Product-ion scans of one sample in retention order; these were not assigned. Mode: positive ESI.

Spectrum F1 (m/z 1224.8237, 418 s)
<peaks>
368.2547 | 28
453.3059 | 78
454.3088 | 22
510.3310 | 12
567.3488 | 54
568.3542 | 13
666.4200 | 62
667.4200 | 22
751.4723 | 100
752.4783 | 45
808.4943 | 48
809.4960 | 15
921.5795 | 53
922.5850 | 26
</peaks>

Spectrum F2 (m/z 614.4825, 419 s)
<peaks>
129.1073 | 25
133.0898 | 28
184.1700 | 27
212.1671 | 100
269.1867 | 96
270.1910 | 20
270.2173 | 34
271.1410 | 20
299.1713 | 28
340.2590 | 34
356.1957 | 19
368.2499 | 50
441.2805 | 24
568.3828 | 23
</peaks>

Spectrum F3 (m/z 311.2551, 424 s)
<peaks>
97.0669 | 10
107.0637 | 11
107.0896 | 11
111.0879 | 9
191.1151 | 10
192.1504 | 9
209.1076 | 17
231.2067 | 12
236.1504 | 9
265.0504 | 10
278.2342 | 10
282.1378 | 9
296.3290 | 37
311.2552 | 100
</peaks>

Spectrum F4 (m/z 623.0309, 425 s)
<peaks>
289.9444 | 6
331.9537 | 10
351.9591 | 9
393.9706 | 20
413.9753 | 15
415.9738 | 13
455.9875 | 22
457.9825 | 6
475.9935 | 24
477.9890 | 40
540.0052 | 100
541.0088 | 12
558.0163 | 34
623.0327 | 95
</peaks>

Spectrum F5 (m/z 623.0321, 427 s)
<peaks>
287.9498 | 5
331.9537 | 12
351.9586 | 7
393.9699 | 22
413.9745 | 13
415.9722 | 14
455.9864 | 21
475.9931 | 19
477.9891 | 39
478.9910 | 6
540.0050 | 98
541.0074 | 11
558.0165 | 33
623.0320 | 100
</peaks>

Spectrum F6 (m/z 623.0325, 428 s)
<peaks>
289.9429 | 8
331.9535 | 14
351.9583 | 8
393.9691 | 23
413.9758 | 15
415.9730 | 16
455.9868 | 23
457.9838 | 7
475.9937 | 26
477.9893 | 40
540.0062 | 100
541.0082 | 11
558.0166 | 35
623.0334 | 94
</peaks>

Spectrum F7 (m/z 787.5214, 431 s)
<peaks>
109.1058 | 10
123.1196 | 2
127.1157 | 11
151.1133 | 11
169.1253 | 11
184.0755 | 100
185.0792 | 5
187.1363 | 4
</peaks>

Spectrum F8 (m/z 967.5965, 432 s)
<peaks>
270.1475 | 11
282.1785 | 22
355.1972 | 39
356.1945 | 17
375.2160 | 9
395.2645 | 21
524.3351 | 14
681.3879 | 34
682.3872 | 12
766.4430 | 46
769.4810 | 100
770.4853 | 58
771.4888 | 11
879.5386 | 13
</peaks>

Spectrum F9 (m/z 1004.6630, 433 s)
<peaks>
109.1035 | 1
140.1569 | 1
170.1221 | 2
218.0568 | 1
362.2322 | 1
388.2465 | 1
470.3040 | 1
525.3405 | 2
758.5075 | 5
759.5134 | 4
760.5009 | 1
904.9235 | 1
986.6699 | 1
1004.6649 | 100
</peaks>

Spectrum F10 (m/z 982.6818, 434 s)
<peaks>
184.1357 | 8
213.1936 | 14
255.1732 | 18
270.2207 | 19
340.2558 | 29
346.2615 | 20
368.2556 | 100
369.2578 | 14
467.3205 | 85
468.3255 | 28
516.3696 | 9
524.3432 | 77
525.3502 | 13
637.4212 | 11
</peaks>

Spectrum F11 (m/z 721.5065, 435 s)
<peaks>
125.0007 | 1
134.0895 | 2
163.1142 | 1
184.0786 | 7
284.2081 | 1
307.1907 | 2
337.2649 | 2
356.2199 | 1
357.2111 | 1
361.2389 | 1
418.2582 | 1
487.2670 | 1
631.4179 | 1
721.5074 | 100
</peaks>

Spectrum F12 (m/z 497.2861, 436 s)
<peaks>
95.0902 | 11
111.0891 | 5
166.9912 | 5
168.0857 | 8
185.0787 | 7
209.0788 | 5
277.1423 | 6
331.2188 | 6
397.3305 | 6
435.2591 | 9
494.5625 | 20
495.3018 | 13
495.5757 | 6
497.2840 | 100
</peaks>

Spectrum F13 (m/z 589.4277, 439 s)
<peaks>
121.0727 | 1
149.1046 | 1
186.0660 | 1
191.1817 | 1
195.1193 | 1
223.1549 | 1
259.1329 | 1
305.2481 | 1
339.1914 | 1
411.3615 | 16
412.3684 | 4
557.9752 | 1
558.0145 | 1
589.4291 | 100
</peaks>

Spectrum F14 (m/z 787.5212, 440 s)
<peaks>
107.0908 | 6
109.1061 | 48
110.1088 | 6
123.1206 | 9
127.1160 | 74
128.1188 | 7
133.1048 | 28
151.1152 | 46
169.1248 | 42
170.1280 | 6
184.0753 | 100
185.0792 | 5
187.1348 | 30
337.2368 | 4
</peaks>

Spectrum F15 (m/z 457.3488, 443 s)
<peaks>
95.0876 | 4
111.0513 | 3
121.0962 | 3
131.0856 | 4
145.1035 | 4
149.1444 | 4
203.1808 | 4
227.1774 | 5
259.2502 | 4
260.2451 | 4
283.1711 | 4
393.3364 | 3
455.3568 | 7
457.3498 | 100
</peaks>

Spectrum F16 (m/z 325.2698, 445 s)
<peaks>
95.0909 | 68
111.0579 | 80
139.1161 | 79
153.0876 | 68
155.0805 | 100
167.1059 | 70
176.1491 | 74
181.1180 | 85
184.0225 | 76
185.0863 | 93
193.1225 | 85
268.1205 | 75
282.3188 | 73
310.2855 | 68
</peaks>

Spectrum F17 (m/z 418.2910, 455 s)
<peaks>
109.0685 | 5
133.1098 | 5
147.0880 | 5
161.1435 | 5
172.0215 | 5
172.9229 | 5
175.1421 | 4
211.1253 | 6
215.0671 | 6
232.0993 | 8
306.1663 | 38
361.2392 | 4
387.0302 | 4
418.2913 | 100
</peaks>

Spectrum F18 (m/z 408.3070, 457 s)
<peaks>
108.0485 | 14
136.0822 | 9
137.0845 | 12
150.0919 | 12
164.1075 | 18
178.1237 | 52
191.1116 | 10
192.1377 | 18
206.1540 | 23
207.1538 | 7
250.1784 | 100
251.1798 | 16
266.1732 | 21
267.1740 | 14
</peaks>

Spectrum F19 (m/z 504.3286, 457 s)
<peaks>
97.1100 | 8
163.1156 | 13
190.1290 | 26
216.1023 | 9
218.1181 | 11
236.1289 | 13
249.1162 | 8
254.1359 | 18
392.2041 | 15
442.2805 | 11
444.3053 | 49
445.3088 | 11
502.3029 | 8
504.3279 | 100
</peaks>

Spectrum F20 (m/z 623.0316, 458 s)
<peaks>
289.9425 | 6
331.9525 | 11
351.9601 | 7
393.9715 | 22
413.9767 | 14
415.9737 | 15
455.9858 | 21
457.9843 | 7
475.9940 | 26
477.9895 | 42
540.0068 | 100
541.0087 | 12
558.0174 | 36
623.0325 | 96
</peaks>

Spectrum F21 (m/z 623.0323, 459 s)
<peaks>
287.9458 | 6
289.9433 | 6
331.9534 | 12
351.9593 | 8
393.9692 | 23
413.9769 | 14
415.9708 | 14
455.9859 | 20
475.9937 | 22
477.9883 | 40
540.0051 | 100
541.0068 | 10
558.0168 | 32
623.0318 | 92
</peaks>

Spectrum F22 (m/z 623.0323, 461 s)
<peaks>
289.9446 | 7
331.9546 | 10
351.9604 | 8
393.9697 | 22
413.9771 | 15
415.9707 | 15
455.9855 | 16
475.9934 | 22
477.9883 | 42
478.9893 | 6
540.0060 | 100
541.0092 | 11
558.0187 | 34
623.0317 | 98
</peaks>

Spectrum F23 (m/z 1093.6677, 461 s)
<peaks>
184.0765 | 16
389.2244 | 11
627.3448 | 13
641.3683 | 13
666.6406 | 23
667.6358 | 12
668.6456 | 12
739.4422 | 10
773.4504 | 17
933.5499 | 41
934.5666 | 16
947.5669 | 10
1091.6356 | 12
1093.6643 | 100
</peaks>

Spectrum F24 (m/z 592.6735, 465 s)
<peaks>
138.0700 | 3
189.1649 | 4
191.0350 | 2
207.1779 | 3
236.1333 | 3
246.1188 | 4
266.1975 | 3
340.4062 | 3
341.3972 | 3
350.1559 | 4
531.2317 | 5
532.2521 | 3
590.6442 | 8
592.6727 | 100
</peaks>

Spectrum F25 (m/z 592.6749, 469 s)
<peaks>
175.1494 | 3
185.1383 | 3
190.1227 | 3
245.1221 | 4
286.1431 | 3
305.1597 | 3
311.1573 | 3
322.1601 | 5
340.3928 | 4
350.1516 | 3
531.3195 | 4
551.3095 | 3
590.6561 | 7
592.6734 | 100
</peaks>

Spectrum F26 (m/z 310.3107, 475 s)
<peaks>
97.1092 | 36
128.1138 | 29
135.1070 | 21
135.1215 | 29
144.1391 | 22
149.1402 | 27
184.0813 | 23
213.1239 | 25
240.9029 | 23
256.3038 | 29
280.2878 | 27
283.2551 | 22
308.2972 | 56
310.3080 | 100
</peaks>

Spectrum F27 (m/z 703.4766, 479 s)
<peaks>
184.0752 | 100
223.1340 | 28
247.1283 | 21
267.1237 | 13
303.1554 | 25
317.2020 | 14
335.2161 | 31
391.2503 | 18
463.2678 | 34
475.2666 | 16
527.2968 | 26
597.3674 | 19
615.3876 | 45
616.3848 | 17
</peaks>

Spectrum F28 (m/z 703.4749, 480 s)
<peaks>
124.0916 | 11
184.0760 | 100
263.1284 | 7
311.1505 | 8
445.2557 | 7
446.2702 | 11
463.2680 | 13
487.2649 | 39
488.2682 | 11
502.3700 | 9
557.3292 | 7
575.3560 | 15
597.3897 | 7
615.3970 | 11
</peaks>

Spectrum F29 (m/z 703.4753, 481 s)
<peaks>
184.0753 | 100
207.0985 | 9
263.1234 | 11
323.1387 | 5
335.1451 | 6
335.2207 | 8
391.2393 | 8
407.2435 | 9
423.2387 | 7
463.2608 | 7
475.2675 | 6
487.2641 | 15
557.3483 | 10
575.3513 | 9
</peaks>

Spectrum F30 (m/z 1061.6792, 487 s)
<peaks>
333.1949 | 21
389.2252 | 20
405.2223 | 15
417.2252 | 16
419.2392 | 22
571.3599 | 17
630.3603 | 16
755.4725 | 21
813.4887 | 23
843.5582 | 18
939.5805 | 16
973.5916 | 93
974.5955 | 51
1061.6829 | 100
</peaks>

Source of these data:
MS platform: impact
Run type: blank
Dataset: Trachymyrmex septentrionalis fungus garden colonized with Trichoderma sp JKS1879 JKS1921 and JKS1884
